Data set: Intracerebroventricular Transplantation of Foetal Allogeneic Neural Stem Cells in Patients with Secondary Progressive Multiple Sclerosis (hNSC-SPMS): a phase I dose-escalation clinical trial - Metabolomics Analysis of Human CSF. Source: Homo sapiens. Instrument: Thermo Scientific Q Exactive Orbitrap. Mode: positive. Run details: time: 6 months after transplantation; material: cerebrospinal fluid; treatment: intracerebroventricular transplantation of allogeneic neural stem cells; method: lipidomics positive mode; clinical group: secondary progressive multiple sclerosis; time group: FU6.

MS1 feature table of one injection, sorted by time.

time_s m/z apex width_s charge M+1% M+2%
11 132.077 4.4e6 4 - - -
11 162.112 3.4e6 4 - - -
11 147.076 1.3e6 4 - - -
11 169.058 1.2e6 11 - - -
11 130.050 1.1e6 6 - - -
11 198.097 1.1e6 6 - - -
11 188.103 8.7e5 7 - - -
11 236.998 4.1e5 7 - - -
12 256.821 1.1e7 10 - - -
12 254.824 8.3e6 10 - - -
12 196.865 5.2e6 10 - - -
12 198.862 5.1e6 10 - - -
12 144.102 1.4e6 7 - - -
12 177.102 1.3e6 14 - - -
12 204.123 1.0e6 7 - - -
12 282.862 8.2e5 10 - - -
12 181.008 6.8e5 11 - - -
12 241.155 5.7e5 7 - - -
12 229.155 4.9e5 7 - - -
13 485.112 1.1e6 24 - - -
13 178.899 8.8e5 12 - - -
13 180.896 5.2e5 10 - - -
13 467.922 4.5e5 12 - - -
13 262.899 4.3e5 12 - - -
13 411.093 3.8e5 25 - - -
16 175.119 3.5e5 24 - - -
17 203.053 1.2e7 11 1 7 -
17 220.910 9.2e6 10 - - -
17 222.907 5.9e6 10 - - -
17 191.040 5.7e6 12 - - -
17 442.874 4.1e6 10 - - -
17 420.827 3.7e6 10 - - -
17 418.830 2.7e6 10 - - -
17 280.865 2.7e6 9 - - -
17 278.868 2.6e6 9 - - -
17 396.782 2.3e6 9 - - -
17 502.830 2.2e6 10 - - -
17 302.913 1.9e6 11 - - -
17 478.785 1.8e6 9 - - -
17 360.871 1.7e6 10 - - -
17 500.833 1.7e6 10 - - -
17 362.868 1.7e6 10 - - -
17 422.824 1.7e6 10 - - -
17 383.116 1.7e6 10 - - -
17 560.789 1.6e6 10 - - -
17 394.785 1.5e6 9 - - -
17 584.833 1.5e6 10 - - -
17 135.003 1.5e6 12 - - -
17 454.741 1.5e6 9 - - -
17 398.779 1.5e6 9 - - -
17 338.824 1.4e6 9 - - -
17 274.964 1.4e6 10 - - -
17 244.079 1.3e6 11 - - -
17 582.836 1.3e6 10 - - -
17 304.910 1.3e6 11 - - -
17 536.744 1.3e6 9 - - -
17 642.791 1.3e6 10 - - -
17 456.738 1.3e6 9 - - -
17 480.783 1.1e6 9 - - -
17 562.786 1.1e6 9 - - -
17 336.827 1.1e6 9 - - -
17 538.741 1.1e6 9 - - -
17 219.027 1.1e6 12 - - -
17 476.789 1.1e6 9 - - -
17 558.792 1.0e6 10 - - -
17 504.827 1.0e6 10 - - -
17 224.904 9.8e5 10 - - -
17 618.747 9.7e5 9 - - -
17 514.697 9.4e5 9 - - -
17 620.744 9.4e5 9 - - -
17 724.794 8.6e5 10 - - -
17 594.703 8.5e5 9 - - -
17 596.700 8.4e5 9 - - -
17 340.821 7.8e5 9 - - -
17 164.128 7.6e5 11 - - -
17 572.655 7.5e5 4 - - -
17 586.830 7.5e5 10 - - -
17 236.883 7.4e5 10 - - -
17 700.750 7.4e5 9 - - -
17 452.744 7.3e5 9 - - -
17 640.794 7.2e5 10 - - -
17 644.789 7.1e5 10 - - -
17 676.705 7.0e5 9 - - -
17 678.703 6.7e5 7 - - -
17 534.747 6.6e5 9 - - -
17 570.658 6.4e5 4 - - -
17 702.747 6.0e5 9 - - -
17 654.658 5.9e5 4 - - -
17 272.795 5.8e5 9 - - -
17 458.735 5.6e5 7 - - -
17 806.797 5.5e5 9 - - -
17 616.750 5.5e5 9 - - -
17 782.753 5.4e5 9 - - -
17 364.865 5.3e5 10 - - -
17 722.797 5.2e5 10 - - -
17 516.694 5.2e5 4 - - -
17 400.776 4.8e5 9 - - -
17 668.833 4.8e5 11 - - -
17 276.962 4.8e5 10 - - -
17 758.708 4.7e5 9 - - -
17 652.661 4.7e5 7 - - -
17 238.881 4.6e5 11 - - -
17 308.879 4.5e5 7 - - -
17 540.738 4.5e5 7 - - -
17 726.791 4.4e5 10 - - -
17 736.661 4.4e5 4 - - -
17 510.703 4.3e5 7 - - -
17 784.750 4.3e5 9 - - -
17 310.876 4.2e5 9 - - -
17 760.705 4.2e5 9 - - -
17 248.999 4.1e5 11 - - -
17 734.664 4.1e5 7 - - -
17 574.652 4.1e5 7 - - -
17 598.696 4.1e5 7 - - -
17 482.780 4.0e5 9 - - -
17 698.753 3.7e5 9 - - -
17 564.783 3.7e5 9 - - -
17 592.706 3.6e5 7 - - -
17 496.929 3.5e5 10 - - -
17 656.655 3.5e5 7 - - -
18 244.954 3.2e7 12 1 4 33
18 217.105 4.2e6 12 1 9 -
18 261.131 4.0e6 12 1 10 -
18 444.871 3.7e6 10 1 7 30
18 384.916 3.6e6 11 1 7 64
18 468.916 3.2e6 12 - - -
18 524.877 2.1e6 11 - - -
18 526.874 2.1e6 11 1 9 31
18 305.157 1.7e6 11 1 13 -
18 606.880 1.4e6 11 1 15 91
18 162.951 1.2e6 12 - - -
18 205.068 1.2e6 12 - - -
18 225.035 1.1e6 14 - - -
18 666.836 1.1e6 11 - - -
18 664.839 8.4e5 11 - - -
18 748.839 7.5e5 11 - - -
18 173.079 6.7e5 11 - - -
18 184.095 6.0e5 9 - - -
18 175.058 5.9e5 11 - - -
18 207.110 5.9e5 10 - - -
18 746.841 5.4e5 11 - - -
18 349.183 5.4e5 11 - - -
18 470.912 5.1e5 12 - - -
18 173.042 4.5e5 11 - - -
18 140.068 4.3e5 7 - - -
18 610.874 4.3e5 11 - - -
18 164.948 4.2e5 12 - - -
18 388.909 4.1e5 11 - - -
18 486.113 4.1e5 22 - - -
18 864.756 3.5e5 7 - - -
18 750.836 3.5e5 9 - - -
18 460.845 3.5e5 10 - - -
18 331.002 3.5e5 12 - - -
19 466.919 5.0e6 12 - - -
19 136.048 3.9e6 6 - - -
19 299.009 3.6e6 12 1 7 -
19 548.922 2.9e6 12 1 11 65
19 260.928 2.6e6 14 - - -
19 326.957 2.0e6 14 - - -
19 202.943 1.9e6 15 - - -
19 355.046 1.8e6 6 - - -
19 166.084 1.2e6 10 - - -
19 688.883 1.1e6 12 - - -
19 690.880 1.0e6 11 - - -
19 770.886 7.0e5 11 - - -
19 328.954 6.8e5 12 - - -
19 772.883 6.7e5 11 - - -
19 342.905 6.6e5 12 - - -
19 466.836 6.5e5 7 - - -
19 260.902 6.3e5 11 - - -
19 400.864 6.0e5 11 - - -
19 204.940 5.9e5 12 - - -
19 295.025 5.8e5 9 - - -
19 284.947 5.7e5 7 - - -
19 519.053 5.4e5 9 - - -
19 482.893 5.3e5 12 - - -
19 302.829 5.2e5 12 - - -
19 304.826 4.9e5 12 - - -
19 506.958 4.4e5 11 - - -
19 830.842 4.4e5 10 - - -
19 176.041 4.3e5 7 - - -
19 344.902 4.2e5 12 - - -
19 526.791 4.0e5 11 - - -
19 608.794 3.8e5 11 - - -
19 828.845 3.7e5 10 - - -
19 273.043 3.7e5 7 - - -
19 482.913 3.5e5 9 - - -
20 490.963 8.4e6 7 1 11 33
20 408.960 7.8e6 14 1 9 30
20 572.966 4.8e6 7 1 15 29
20 654.969 2.9e6 6 1 19 32
20 630.925 2.1e6 11 1 13 61
20 736.972 1.9e6 6 1 19 34
20 284.993 1.8e6 6 - - -
20 226.141 1.6e6 5 - - -
20 712.928 1.4e6 6 1 17 62
20 818.975 1.2e6 5 - - -
20 262.925 1.1e6 14 - - -
20 366.950 1.1e6 9 - - -
20 531.003 1.1e6 5 - - -
